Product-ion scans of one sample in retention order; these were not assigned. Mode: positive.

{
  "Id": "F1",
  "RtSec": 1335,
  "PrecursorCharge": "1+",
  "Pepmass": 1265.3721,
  "mass": [667.333, 721.511, 748.376, 773.230, 821.387, 919.968, 934.739, 966.472, 969.070, 1042.217, 1088.295, 1089.452, 1102.358, 1103.201, 1135.127, 1167.453, 1174.505, 1175.232, 1176.177, 1177.199, 1179.278, 1180.374, 1204.710, 1205.642, 1214.273, 1229.199, 1248.016, 1249.332],
  "abundance": [0.068, 0.083, 0.077, 0.068, 0.092, 0.110, 0.082, 0.077, 0.086, 0.137, 0.096, 0.084, 0.080, 0.114, 0.079, 0.150, 0.061, 0.101, 0.156, 1.000, 0.114, 0.147, 0.079, 0.166, 0.061, 0.107, 0.216, 0.389]
}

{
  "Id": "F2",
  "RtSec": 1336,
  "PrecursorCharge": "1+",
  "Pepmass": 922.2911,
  "mass": [149.045, 207.033, 221.085, 223.064, 225.044, 267.000, 281.052, 285.010, 299.062, 324.986, 341.019, 355.071, 359.029, 371.102, 415.037, 429.090],
  "abundance": [0.112, 0.021, 0.032, 0.107, 0.107, 0.149, 0.248, 0.351, 0.214, 0.024, 0.359, 1.000, 0.324, 0.042, 0.034, 0.099]
}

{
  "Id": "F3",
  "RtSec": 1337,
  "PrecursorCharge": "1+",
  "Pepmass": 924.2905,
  "mass": [149.045, 221.087, 223.064, 225.043, 267.001, 281.052, 282.053, 283.049, 285.010, 286.010, 287.008, 299.062, 300.060, 301.060, 341.018, 342.020, 343.016, 355.070, 356.071, 357.068, 359.029, 360.025, 361.029, 429.089, 431.090, 610.359, 710.495, 714.058],
  "abundance": [0.188, 0.058, 0.161, 0.158, 0.146, 0.297, 0.119, 0.128, 0.461, 0.152, 0.123, 0.277, 0.103, 0.067, 0.349, 0.178, 0.226, 1.000, 0.431, 0.513, 0.400, 0.093, 0.163, 0.075, 0.066, 0.041, 0.044, 0.044]
}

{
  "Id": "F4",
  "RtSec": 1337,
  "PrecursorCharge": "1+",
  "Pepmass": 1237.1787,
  "mass": [1014.025, 1027.113, 1028.141, 1101.426, 1102.145, 1115.350, 1116.281, 1130.337, 1131.962, 1189.614, 1190.236, 1203.629, 1204.264, 1205.478, 1206.246, 1221.476, 1222.174, 1223.087, 1224.136],
  "abundance": [0.030, 0.026, 0.036, 0.059, 0.267, 0.054, 0.311, 0.052, 0.847, 0.259, 1.000, 0.115, 0.485, 0.044, 0.232, 0.164, 0.539, 0.089, 0.031]
}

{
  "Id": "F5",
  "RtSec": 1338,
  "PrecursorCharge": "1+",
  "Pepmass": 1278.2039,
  "mass": [314.983, 669.530, 709.188, 818.817, 895.613, 915.781, 927.573, 1042.230, 1088.985, 1102.712, 1104.704, 1116.339, 1117.123, 1162.514, 1169.452, 1175.325, 1189.146, 1190.451, 1191.251, 1194.043, 1203.324, 1218.986, 1220.042, 1235.636, 1240.120, 1252.063, 1261.213, 1263.204],
  "abundance": [0.105, 0.137, 0.165, 0.133, 0.119, 0.101, 0.142, 0.122, 0.124, 0.227, 0.084, 0.272, 0.369, 0.128, 0.163, 0.102, 0.179, 0.515, 1.000, 0.282, 0.201, 0.174, 0.458, 0.175, 0.085, 0.132, 0.084, 0.119]
}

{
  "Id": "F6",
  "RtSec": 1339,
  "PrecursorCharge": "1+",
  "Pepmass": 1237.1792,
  "mass": [1013.163, 1027.075, 1100.431, 1101.152, 1114.240, 1115.189, 1129.479, 1130.486, 1131.173, 1188.252, 1189.137, 1201.916, 1203.117, 1204.167, 1205.153, 1220.394, 1221.146, 1221.923],
  "abundance": [0.035, 0.066, 0.062, 0.285, 0.040, 0.310, 0.062, 0.162, 0.599, 0.184, 1.000, 0.046, 0.514, 0.052, 0.330, 0.157, 0.614, 0.041]
}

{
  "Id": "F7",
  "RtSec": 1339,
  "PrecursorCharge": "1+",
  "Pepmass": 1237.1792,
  "mass": [1026.218, 1099.093, 1100.144, 1113.226, 1114.215, 1129.286, 1130.186, 1186.776, 1188.148, 1202.132, 1204.033, 1219.573, 1220.267, 1220.933],
  "abundance": [0.037, 0.047, 0.337, 0.032, 0.229, 0.131, 0.539, 0.025, 1.000, 0.519, 0.229, 0.143, 0.415, 0.023]
}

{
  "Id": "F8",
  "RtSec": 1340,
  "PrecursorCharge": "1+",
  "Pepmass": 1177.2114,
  "mass": [832.198, 879.344, 953.040, 967.239, 1006.539, 1033.965, 1039.217, 1041.111, 1055.218, 1071.155, 1089.955, 1128.567, 1129.309, 1140.358, 1143.258, 1144.614, 1145.255, 1159.891, 1161.073, 1161.878, 1162.926, 1169.977],
  "abundance": [0.027, 0.020, 0.065, 0.072, 0.024, 0.024, 0.037, 0.468, 0.153, 0.112, 0.043, 0.160, 1.000, 0.024, 0.138, 0.053, 0.330, 0.051, 0.636, 0.073, 0.025, 0.027]
}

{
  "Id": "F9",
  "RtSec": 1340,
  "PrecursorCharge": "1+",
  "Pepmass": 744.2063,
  "mass": [147.066, 149.045, 167.056, 207.033, 221.085, 223.064, 225.044, 239.096, 267.000, 281.052, 285.010, 295.103, 299.062, 324.987, 326.967, 341.019, 344.977, 355.071, 359.029, 400.986, 415.038, 418.996, 429.090, 460.953, 475.005, 503.109],
  "abundance": [0.129, 0.657, 0.099, 0.076, 0.450, 0.027, 0.294, 0.160, 0.059, 1.000, 0.140, 0.024, 0.794, 0.027, 0.112, 0.706, 0.194, 0.467, 0.617, 0.057, 0.620, 0.021, 0.182, 0.029, 0.078, 0.033]
}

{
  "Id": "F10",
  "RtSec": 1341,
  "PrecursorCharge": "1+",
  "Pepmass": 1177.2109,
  "mass": [877.058, 878.026, 906.534, 952.160, 965.961, 1039.234, 1040.051, 1053.313, 1054.271, 1070.158, 1088.983, 1128.069, 1132.820, 1140.943, 1142.107, 1144.074, 1144.984, 1146.327, 1158.985, 1159.586, 1160.211, 1163.392],
  "abundance": [0.025, 0.030, 0.025, 0.043, 0.068, 0.049, 0.272, 0.053, 0.199, 0.081, 0.035, 1.000, 0.022, 0.026, 0.068, 0.292, 0.023, 0.025, 0.054, 0.047, 0.490, 0.027]
}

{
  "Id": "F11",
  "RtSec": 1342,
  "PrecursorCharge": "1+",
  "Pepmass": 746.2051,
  "mass": [147.066, 149.045, 151.042, 221.085, 222.085, 223.081, 225.044, 239.096, 281.052, 282.052, 283.049, 285.010, 299.062, 300.062, 301.059, 341.019, 342.019, 343.017, 344.977, 355.071, 356.071, 357.068, 359.029, 360.030, 361.027, 415.037, 416.038, 417.036],
  "abundance": [0.209, 0.976, 0.155, 0.566, 0.125, 0.146, 0.346, 0.166, 1.000, 0.359, 0.455, 0.186, 0.858, 0.310, 0.401, 0.521, 0.296, 0.434, 0.198, 0.306, 0.154, 0.237, 0.486, 0.285, 0.435, 0.271, 0.227, 0.434]
}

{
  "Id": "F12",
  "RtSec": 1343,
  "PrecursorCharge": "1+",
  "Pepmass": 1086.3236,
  "mass": [267.117, 269.022, 281.026, 284.915, 298.898, 324.971, 341.069, 355.086, 371.126, 429.086, 445.227, 503.190, 519.161, 576.570, 577.199, 593.244, 667.331, 799.087, 815.337, 982.259, 1020.721, 1021.464, 1035.713, 1036.720, 1037.347, 1050.067, 1051.362, 1070.323],
  "abundance": [0.060, 0.026, 0.151, 0.029, 0.054, 0.030, 0.067, 0.654, 0.099, 0.568, 0.157, 0.547, 0.038, 0.037, 0.114, 0.030, 0.031, 0.069, 0.044, 0.065, 0.042, 0.053, 0.162, 0.262, 1.000, 0.042, 0.302, 0.122]
}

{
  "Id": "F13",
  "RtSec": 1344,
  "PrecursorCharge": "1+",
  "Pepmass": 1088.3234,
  "mass": [281.081, 282.099, 340.969, 355.020, 356.089, 357.140, 371.206, 372.111, 429.185, 430.156, 431.114, 445.182, 447.120, 503.082, 504.098, 505.136, 577.215, 578.270, 579.212, 801.242, 817.294, 999.823, 1023.238, 1036.951, 1037.962, 1039.185, 1052.188, 1053.289],
  "abundance": [0.099, 0.031, 0.057, 0.331, 0.107, 0.136, 0.047, 0.056, 0.146, 0.080, 0.133, 0.054, 0.048, 0.137, 0.112, 0.163, 0.054, 0.045, 0.066, 0.046, 0.032, 0.031, 0.051, 0.038, 0.165, 1.000, 0.046, 0.191]
}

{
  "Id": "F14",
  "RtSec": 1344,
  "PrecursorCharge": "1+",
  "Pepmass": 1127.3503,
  "mass": [355.218, 429.289, 596.406, 632.789, 689.432, 769.856, 818.447, 831.233, 832.295, 848.556, 860.768, 878.294, 905.108, 906.204, 964.913, 966.143, 1017.834, 1039.222, 1040.161, 1043.900, 1068.210, 1069.269, 1070.190, 1083.977, 1097.763, 1110.044, 1110.841, 1111.935],
  "abundance": [0.069, 0.032, 0.033, 0.035, 0.031, 0.043, 0.042, 0.036, 0.033, 0.037, 0.030, 0.055, 0.057, 0.058, 0.074, 0.445, 0.036, 0.230, 1.000, 0.091, 0.030, 0.041, 0.085, 0.044, 0.048, 0.098, 0.143, 0.036]
}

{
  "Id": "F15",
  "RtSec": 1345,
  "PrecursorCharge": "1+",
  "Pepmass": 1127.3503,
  "mass": [465.198, 635.785, 831.197, 862.715, 869.666, 884.698, 891.255, 905.364, 951.267, 965.246, 968.962, 1009.580, 1029.842, 1039.239, 1042.665, 1053.659, 1067.372, 1068.297, 1070.144, 1082.065, 1082.885, 1083.727, 1091.395, 1092.051, 1108.928, 1109.940, 1110.890, 1118.183],
  "abundance": [0.042, 0.052, 0.054, 0.040, 0.055, 0.040, 0.060, 0.088, 0.075, 0.279, 0.038, 0.044, 0.039, 1.000, 0.045, 0.069, 0.081, 0.085, 0.038, 0.040, 0.053, 0.045, 0.052, 0.061, 0.130, 0.166, 0.042, 0.044]
}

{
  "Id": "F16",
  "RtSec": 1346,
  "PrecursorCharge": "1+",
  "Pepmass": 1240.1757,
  "mass": [1028.233, 1029.103, 1101.238, 1102.191, 1103.116, 1115.205, 1116.221, 1117.144, 1119.154, 1132.412, 1133.160, 1191.012, 1204.647, 1205.323, 1206.559, 1207.246, 1222.058, 1223.110, 1223.726],
  "abundance": [0.023, 0.062, 0.028, 0.065, 0.323, 0.035, 0.052, 0.216, 0.023, 0.032, 0.090, 1.000, 0.098, 0.205, 0.058, 0.198, 0.111, 0.699, 0.055]
}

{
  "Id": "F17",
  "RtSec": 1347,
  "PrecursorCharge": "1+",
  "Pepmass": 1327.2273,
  "mass": [759.701, 1000.386, 1026.812, 1049.807, 1055.460, 1095.768, 1101.069, 1114.612, 1115.240, 1130.985, 1174.985, 1187.761, 1189.045, 1201.573, 1203.210, 1204.356, 1205.224, 1220.099, 1221.200, 1240.149, 1243.220, 1262.980, 1276.599, 1277.260, 1292.364, 1293.241, 1299.975, 1311.286],
  "abundance": [0.063, 0.049, 0.057, 0.100, 0.061, 0.060, 0.192, 0.083, 0.222, 0.114, 0.078, 0.103, 0.759, 0.078, 0.174, 0.075, 0.104, 0.102, 0.540, 0.058, 0.050, 0.117, 0.162, 0.846, 0.373, 1.000, 0.050, 0.057]
}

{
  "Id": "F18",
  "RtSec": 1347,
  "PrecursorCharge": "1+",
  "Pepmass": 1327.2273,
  "mass": [730.846, 1054.375, 1066.823, 1069.435, 1070.156, 1100.250, 1113.164, 1114.291, 1135.562, 1174.449, 1187.628, 1188.305, 1202.043, 1204.188, 1220.251, 1239.335, 1241.896, 1262.445, 1268.089, 1270.106, 1275.618, 1276.279, 1276.905, 1277.866, 1291.688, 1292.373, 1308.822, 1309.991],
  "abundance": [0.045, 0.073, 0.058, 0.040, 0.050, 0.149, 0.049, 0.218, 0.050, 0.067, 0.087, 0.464, 0.144, 0.138, 0.449, 0.045, 0.036, 0.034, 0.039, 0.043, 0.239, 1.000, 0.069, 0.064, 0.306, 0.544, 0.038, 0.262]
}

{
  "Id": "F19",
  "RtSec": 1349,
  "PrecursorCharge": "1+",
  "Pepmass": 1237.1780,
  "mass": [1026.158, 1027.184, 1100.995, 1114.606, 1115.258, 1130.660, 1131.340, 1189.116, 1203.145, 1205.086, 1220.182, 1221.181, 1222.084, 1222.727],
  "abundance": [0.028, 0.054, 0.375, 0.101, 0.177, 0.037, 0.053, 1.000, 0.342, 0.415, 0.135, 0.895, 0.020, 0.022]
}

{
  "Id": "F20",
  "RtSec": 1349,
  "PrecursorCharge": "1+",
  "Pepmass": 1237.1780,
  "mass": [1026.212, 1099.253, 1100.178, 1113.027, 1114.222, 1116.212, 1130.175, 1187.521, 1188.206, 1189.230, 1200.753, 1202.096, 1202.971, 1204.083, 1220.093],
  "abundance": [0.081, 0.047, 0.426, 0.039, 0.289, 0.039, 0.098, 0.128, 1.000, 0.024, 0.037, 0.397, 0.043, 0.523, 0.988]
}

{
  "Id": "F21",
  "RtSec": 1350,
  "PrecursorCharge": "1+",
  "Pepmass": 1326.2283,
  "mass": [980.423, 981.081, 1025.232, 1085.124, 1099.227, 1113.148, 1129.205, 1164.284, 1173.241, 1187.278, 1201.420, 1202.590, 1203.452, 1210.828, 1217.784, 1219.058, 1238.128, 1241.077, 1261.185, 1266.349, 1274.430, 1275.429, 1277.449, 1289.564, 1290.698, 1291.443, 1308.170, 1309.476],
  "abundance": [0.047, 0.047, 0.042, 0.046, 0.162, 0.272, 0.053, 0.035, 0.184, 0.623, 0.237, 0.040, 0.172, 0.036, 0.047, 0.367, 0.120, 0.037, 0.161, 0.046, 0.205, 1.000, 0.042, 0.065, 0.142, 0.509, 0.150, 0.080]
}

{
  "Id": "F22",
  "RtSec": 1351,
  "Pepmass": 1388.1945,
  "mass": [1131.549, 1161.319, 1174.379, 1175.239, 1177.319, 1189.224, 1190.266, 1191.271, 1235.302, 1248.489, 1249.268, 1262.537, 1263.238, 1264.606, 1265.273, 1279.396, 1280.298, 1281.270, 1323.299, 1330.833, 1336.719, 1337.359, 1338.814, 1339.615, 1353.110, 1353.797, 1370.309, 1371.198],
  "abundance": [0.042, 0.098, 0.049, 0.074, 0.027, 0.026, 0.028, 0.202, 0.063, 0.151, 0.637, 0.040, 0.205, 0.204, 0.351, 0.024, 0.063, 0.232, 0.071, 0.026, 0.405, 1.000, 0.037, 0.025, 0.690, 0.084, 0.068, 0.027]
}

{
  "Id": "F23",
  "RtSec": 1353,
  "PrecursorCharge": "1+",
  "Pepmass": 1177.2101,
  "mass": [952.341, 953.157, 966.067, 967.114, 1039.943, 1041.069, 1054.402, 1055.137, 1071.251, 1127.966, 1129.095, 1129.806, 1142.028, 1143.128, 1144.248, 1145.225, 1159.941, 1161.182],
  "abundance": [0.025, 0.023, 0.031, 0.043, 0.030, 0.235, 0.027, 0.089, 0.038, 0.031, 0.422, 0.024, 0.069, 1.000, 0.046, 0.160, 0.074, 0.302]
}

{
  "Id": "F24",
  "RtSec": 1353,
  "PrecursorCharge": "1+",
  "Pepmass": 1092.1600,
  "mass": [108.053, 134.088, 158.805, 160.816, 188.046, 215.782, 306.193, 326.351, 539.923, 601.066, 624.952, 672.449, 850.397, 997.952, 1078.895],
  "abundance": [0.735, 0.819, 0.901, 0.856, 0.818, 0.927, 1.000, 0.889, 0.863, 0.713, 0.730, 0.931, 0.804, 0.761, 0.994]
}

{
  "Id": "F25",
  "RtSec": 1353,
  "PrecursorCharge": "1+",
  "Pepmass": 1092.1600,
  "mass": [971.280, 1059.098, 1073.222, 1073.874, 1075.140],
  "abundance": [0.035, 0.637, 0.026, 0.025, 1.000]
}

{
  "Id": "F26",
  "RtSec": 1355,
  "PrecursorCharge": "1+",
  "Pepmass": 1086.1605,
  "mass": [965.151, 1053.199, 1068.724, 1069.419],
  "abundance": [0.068, 0.840, 0.281, 1.000]
}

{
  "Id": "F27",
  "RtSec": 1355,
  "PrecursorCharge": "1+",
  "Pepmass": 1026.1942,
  "mass": [147.066, 149.045, 167.056, 221.085, 222.084, 225.043, 239.095, 281.051, 299.063, 341.020, 344.978, 400.987, 401.986, 460.952, 461.952, 534.972, 535.972, 594.936, 595.938, 609.992, 654.908, 655.907, 668.952, 669.959, 728.926, 729.924, 742.980, 743.981],
  "abundance": [0.179, 0.908, 0.114, 0.520, 0.103, 0.231, 0.167, 0.172, 0.152, 0.092, 0.098, 0.207, 0.096, 0.251, 0.188, 0.220, 0.271, 0.308, 0.368, 0.117, 0.152, 0.236, 0.105, 0.106, 0.455, 1.000, 0.099, 0.212]
}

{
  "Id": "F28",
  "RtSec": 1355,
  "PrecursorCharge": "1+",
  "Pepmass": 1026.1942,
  "mass": [905.095, 906.123, 993.598, 994.225, 1010.095],
  "abundance": [0.027, 0.158, 0.236, 1.000, 0.288]
}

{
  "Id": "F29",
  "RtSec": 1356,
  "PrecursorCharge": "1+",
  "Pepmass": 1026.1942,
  "mass": [147.066, 149.045, 167.056, 221.085, 225.043, 239.096, 281.052, 285.010, 299.062, 326.966, 341.019, 344.978, 355.071, 359.030, 400.986, 415.039, 418.997, 460.953, 475.006, 534.971, 594.938, 608.990, 654.906, 668.957, 728.925, 742.976, 816.998, 849.855],
  "abundance": [0.151, 0.751, 0.122, 0.470, 0.209, 0.155, 0.174, 0.081, 0.137, 0.059, 0.114, 0.108, 0.056, 0.104, 0.246, 0.065, 0.072, 0.336, 0.110, 0.368, 0.512, 0.148, 0.330, 0.208, 1.000, 0.260, 0.061, 0.053]
}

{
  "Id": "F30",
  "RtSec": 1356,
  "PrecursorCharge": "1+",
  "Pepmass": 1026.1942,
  "mass": [905.124, 993.125, 993.849, 1009.126],
  "abundance": [0.160, 1.000, 0.025, 0.243]
}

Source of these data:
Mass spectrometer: LTQ Velos ETD
Study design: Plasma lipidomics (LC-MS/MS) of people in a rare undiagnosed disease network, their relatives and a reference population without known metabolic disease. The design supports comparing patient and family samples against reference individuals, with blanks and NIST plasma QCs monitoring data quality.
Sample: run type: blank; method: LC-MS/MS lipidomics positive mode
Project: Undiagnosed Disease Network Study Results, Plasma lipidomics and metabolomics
